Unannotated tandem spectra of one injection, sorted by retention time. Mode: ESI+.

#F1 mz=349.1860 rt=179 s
(349.184 | 100.0)
(314.895 | 18.3)
(224.890 | 17.7)
(192.949 | 11.9)
(149.025 | 11.7)
(173.973 | 11.5)
(261.128 | 11.0)
(162.100 | 9.9)
(332.183 | 9.6)
(199.118 | 9.4)
(213.927 | 9.4)
(263.985 | 9.4)
(169.078 | 7.8)
(149.896 | 7.1)

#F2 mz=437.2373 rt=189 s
(437.235 | 100.0)
(198.941 | 15.8)
(228.994 | 14.8)
(325.880 | 14.4)
(185.110 | 12.6)
(319.392 | 12.6)
(224.857 | 12.1)
(240.905 | 11.9)
(188.970 | 11.4)
(308.923 | 11.2)
(379.217 | 11.2)
(290.907 | 11.0)
(313.840 | 10.5)
(262.925 | 10.0)

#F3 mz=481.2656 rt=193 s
(481.263 | 100.0)
(264.030 | 14.5)
(360.254 | 13.9)
(169.066 | 13.3)
(394.407 | 12.5)
(312.118 | 11.4)
(317.911 | 10.6)
(351.156 | 10.2)
(240.911 | 9.8)
(328.851 | 9.8)
(225.048 | 9.6)
(356.392 | 9.6)
(392.832 | 9.4)
(333.959 | 9.2)

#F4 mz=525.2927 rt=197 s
(525.289 | 100.0)
(370.988 | 15.7)
(430.792 | 15.7)
(389.408 | 14.2)
(234.929 | 14.0)
(358.944 | 14.0)
(404.026 | 13.0)
(237.102 | 12.5)
(309.161 | 11.8)
(394.854 | 11.8)
(396.017 | 11.8)
(377.847 | 11.3)
(390.874 | 10.3)
(393.360 | 10.3)

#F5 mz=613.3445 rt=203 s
(613.344 | 100.0)
(420.299 | 8.4)
(410.935 | 7.4)
(467.921 | 7.3)
(389.898 | 7.0)
(264.079 | 6.8)
(598.668 | 6.6)
(222.942 | 6.1)
(455.839 | 5.4)
(475.146 | 5.2)
(486.953 | 4.6)
(321.105 | 3.6)
(585.116 | 3.6)
(472.569 | 3.0)

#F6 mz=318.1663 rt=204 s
(301.096 | 100.0)
(315.662 | 77.5)
(185.013 | 68.7)
(149.925 | 61.7)
(232.935 | 56.9)
(252.087 | 56.9)
(260.090 | 56.9)
(236.077 | 55.9)
(198.966 | 53.9)
(294.854 | 52.9)
(120.957 | 52.0)
(149.136 | 52.0)
(239.955 | 51.0)
(177.071 | 46.1)

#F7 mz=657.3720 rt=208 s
(657.363 | 100.0)
(410.886 | 15.2)
(639.071 | 13.9)
(580.863 | 12.9)
(506.275 | 12.7)
(211.098 | 12.4)
(469.846 | 11.7)
(464.800 | 10.9)
(506.794 | 10.2)
(524.773 | 9.7)
(189.123 | 9.5)
(541.091 | 9.2)
(164.108 | 8.7)
(471.829 | 8.2)

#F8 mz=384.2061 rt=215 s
(384.203 | 100.0)
(169.042 | 24.5)
(275.938 | 16.0)
(340.949 | 15.3)
(206.132 | 14.9)
(253.099 | 14.9)
(340.420 | 14.9)
(195.116 | 14.0)
(236.019 | 14.0)
(343.194 | 13.5)
(221.139 | 13.3)
(320.838 | 12.8)
(382.191 | 12.8)
(327.099 | 12.6)

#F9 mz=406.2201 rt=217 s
(406.215 | 100.0)
(403.708 | 22.3)
(348.138 | 14.1)
(298.890 | 12.6)
(296.898 | 10.0)
(342.910 | 9.8)
(364.960 | 9.8)
(403.206 | 9.8)
(280.997 | 9.5)
(326.923 | 9.2)
(340.402 | 9.0)
(113.056 | 8.5)
(365.200 | 8.5)
(276.865 | 8.2)

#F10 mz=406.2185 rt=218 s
(304.844 | 100.0)
(332.876 | 89.7)
(355.938 | 84.6)
(323.982 | 80.7)
(339.792 | 79.5)
(281.901 | 74.3)
(360.892 | 73.0)
(253.856 | 66.7)
(242.914 | 65.4)
(162.978 | 64.1)
(219.099 | 64.1)
(312.920 | 62.8)
(223.129 | 59.0)
(291.875 | 59.0)

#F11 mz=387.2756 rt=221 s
(205.131 | 100.0)
(178.120 | 30.2)
(206.135 | 10.8)
(179.123 | 5.0)
(149.097 | 3.1)

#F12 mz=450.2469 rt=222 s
(450.242 | 100.0)
(448.215 | 13.7)
(302.376 | 11.3)
(222.037 | 11.1)
(329.917 | 10.9)
(416.363 | 10.9)
(144.074 | 10.4)
(295.193 | 10.4)
(335.204 | 10.4)
(295.125 | 10.2)
(340.141 | 10.2)
(391.130 | 10.2)
(248.981 | 9.7)
(421.904 | 9.7)

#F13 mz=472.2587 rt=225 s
(402.463 | 100.0)
(323.013 | 83.5)
(261.115 | 72.5)
(385.835 | 72.5)
(240.085 | 71.4)
(379.373 | 70.3)
(336.149 | 67.0)
(197.096 | 64.8)
(351.383 | 64.8)
(389.867 | 64.8)
(410.085 | 64.8)
(370.874 | 61.5)
(363.146 | 60.4)
(360.840 | 59.3)

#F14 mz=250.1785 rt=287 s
(121.028 | 100.0)
(149.059 | 34.1)
(134.936 | 25.4)
(145.017 | 15.6)
(150.069 | 15.4)
(212.957 | 13.8)
(205.077 | 13.3)
(140.035 | 13.1)
(164.969 | 12.8)
(216.925 | 12.8)
(167.126 | 12.3)
(167.916 | 12.3)
(205.119 | 12.3)
(166.941 | 12.0)

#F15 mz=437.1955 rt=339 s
(437.193 | 100.0)
(303.121 | 11.4)
(193.076 | 6.4)
(121.058 | 6.1)
(123.119 | 6.1)
(150.057 | 6.0)
(304.838 | 6.0)
(279.917 | 5.4)
(219.954 | 5.3)
(292.900 | 5.3)
(337.917 | 5.2)
(239.163 | 5.1)
(293.213 | 5.1)
(347.095 | 4.9)

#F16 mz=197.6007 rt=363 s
(138.069 | 100.0)
(165.083 | 86.0)
(156.079 | 72.4)
(147.074 | 60.2)
(129.063 | 44.5)
(177.085 | 38.2)
(189.050 | 33.2)
(154.079 | 25.2)
(174.972 | 24.3)
(148.064 | 23.9)
(174.086 | 23.9)
(157.071 | 22.9)
(140.962 | 22.6)
(168.076 | 21.9)

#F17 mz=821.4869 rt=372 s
(289.153 | 100.0)
(307.165 | 19.9)
(555.312 | 14.6)
(290.154 | 13.0)
(135.003 | 5.7)
(448.927 | 5.1)
(192.941 | 4.3)
(291.156 | 4.2)
(379.912 | 4.2)
(819.089 | 4.2)
(153.051 | 4.0)
(267.161 | 4.0)
(289.301 | 4.0)
(551.396 | 4.0)

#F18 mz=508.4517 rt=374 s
(98.984 | 100.0)
(242.284 | 75.6)
(155.048 | 30.4)
(243.283 | 19.4)
(148.947 | 16.8)
(212.113 | 16.2)
(357.141 | 15.3)
(193.043 | 14.7)
(411.416 | 14.0)
(198.941 | 13.4)
(211.110 | 13.2)
(267.170 | 13.2)
(380.867 | 12.1)
(295.152 | 11.4)

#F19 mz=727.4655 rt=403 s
(727.458 | 100.0)
(313.216 | 15.9)
(423.217 | 15.4)
(398.163 | 14.2)
(515.800 | 13.2)
(210.103 | 12.9)
(436.250 | 12.7)
(524.802 | 12.4)
(724.270 | 12.4)
(344.907 | 12.2)
(464.407 | 11.2)
(419.353 | 10.9)
(521.856 | 10.9)
(584.708 | 10.7)

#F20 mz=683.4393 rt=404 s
(625.372 | 100.0)
(107.970 | 93.2)
(541.282 | 83.0)
(200.009 | 77.9)
(393.009 | 77.9)
(237.167 | 76.3)
(484.848 | 76.3)
(456.872 | 69.5)
(613.036 | 69.5)
(681.335 | 66.1)
(535.133 | 61.0)
(434.248 | 59.3)
(480.877 | 57.6)
(239.973 | 55.9)

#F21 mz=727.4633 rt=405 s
(182.130 | 100.0)
(409.323 | 95.2)
(435.314 | 90.4)
(551.717 | 90.4)
(391.208 | 87.3)
(638.860 | 82.5)
(446.009 | 74.6)
(529.187 | 73.0)
(523.288 | 68.2)
(184.064 | 65.1)
(558.304 | 65.1)
(374.839 | 63.5)
(457.872 | 63.5)
(541.847 | 63.5)

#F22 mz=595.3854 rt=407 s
(595.381 | 100.0)
(335.123 | 24.9)
(301.131 | 20.6)
(277.223 | 14.5)
(140.138 | 13.6)
(346.872 | 13.6)
(551.189 | 13.6)
(336.127 | 12.7)
(516.003 | 12.0)
(107.968 | 11.8)
(533.380 | 11.8)
(167.926 | 11.5)
(270.308 | 11.3)
(523.002 | 11.3)

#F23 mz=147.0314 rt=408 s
(135.103 | 100.0)
(134.097 | 48.4)
(119.072 | 13.0)
(120.082 | 12.7)
(103.058 | 12.2)
(133.091 | 12.2)
(104.008 | 12.0)
(131.062 | 12.0)
(126.024 | 11.0)
(106.002 | 10.8)
(132.068 | 10.0)
(50.990 | 9.6)
(107.058 | 9.6)
(108.078 | 9.6)

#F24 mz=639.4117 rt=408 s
(639.405 | 100.0)
(107.967 | 10.6)
(290.212 | 10.4)
(301.131 | 10.1)
(165.084 | 8.9)
(363.297 | 8.4)
(608.899 | 8.4)
(363.181 | 8.3)
(132.992 | 8.0)
(347.162 | 7.8)
(459.808 | 7.8)
(636.494 | 7.8)
(302.016 | 7.7)
(601.819 | 7.7)

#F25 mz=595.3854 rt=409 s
(595.380 | 100.0)
(319.233 | 6.0)
(266.185 | 5.7)
(464.815 | 5.5)
(268.874 | 5.3)
(279.152 | 5.2)
(528.218 | 5.1)
(479.286 | 4.8)
(537.295 | 4.8)
(242.140 | 4.7)
(379.450 | 4.7)
(440.233 | 4.7)
(517.366 | 4.6)
(452.917 | 4.4)

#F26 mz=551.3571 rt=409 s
(551.354 | 100.0)
(301.135 | 11.2)
(181.058 | 10.4)
(139.071 | 10.2)
(184.107 | 9.9)
(125.977 | 9.6)
(245.087 | 9.6)
(337.208 | 9.6)
(278.109 | 9.4)
(167.071 | 9.1)
(179.119 | 8.8)
(107.966 | 8.6)
(319.219 | 8.6)
(427.347 | 8.6)

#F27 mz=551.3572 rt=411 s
(551.357 | 100.0)
(209.005 | 6.6)
(335.179 | 6.4)
(270.312 | 6.0)
(390.784 | 5.9)
(393.866 | 5.9)
(251.204 | 5.7)
(235.082 | 5.6)
(301.135 | 5.5)
(295.146 | 5.4)
(287.162 | 5.3)
(123.037 | 5.2)
(324.187 | 5.2)
(399.161 | 5.2)

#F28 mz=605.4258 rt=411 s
(605.427 | 100.0)
(365.151 | 17.9)
(401.275 | 17.9)
(184.079 | 17.3)
(158.964 | 16.8)
(337.047 | 16.8)
(409.243 | 16.5)
(289.883 | 16.2)
(357.942 | 16.2)
(125.001 | 14.8)
(285.129 | 14.6)
(191.071 | 14.3)
(406.257 | 14.3)
(107.968 | 13.2)

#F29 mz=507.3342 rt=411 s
(507.330 | 100.0)
(315.132 | 16.4)
(304.914 | 14.7)
(306.843 | 13.4)
(447.326 | 13.0)
(300.231 | 12.8)
(293.094 | 11.7)
(174.000 | 11.3)
(301.145 | 11.1)
(422.228 | 10.9)
(123.083 | 10.7)
(268.946 | 10.7)
(288.915 | 10.5)
(107.964 | 10.3)

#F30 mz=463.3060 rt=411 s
(463.303 | 100.0)
(175.950 | 19.2)
(187.098 | 16.2)
(300.921 | 16.2)
(419.181 | 15.7)
(223.082 | 14.6)
(362.933 | 14.3)
(186.081 | 14.0)
(391.322 | 13.7)
(461.299 | 13.7)
(330.894 | 13.5)
(313.918 | 13.2)
(365.132 | 12.9)
(111.082 | 12.6)

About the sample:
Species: Acropora yongei
Instrument: maXis
Method: C18 UPLC, positive ESI, maXis Q-TOF
Extract: 70% methanol
Material: coral tissue extract
Project: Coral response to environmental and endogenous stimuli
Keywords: coral, bleaching, growth, ontogeny
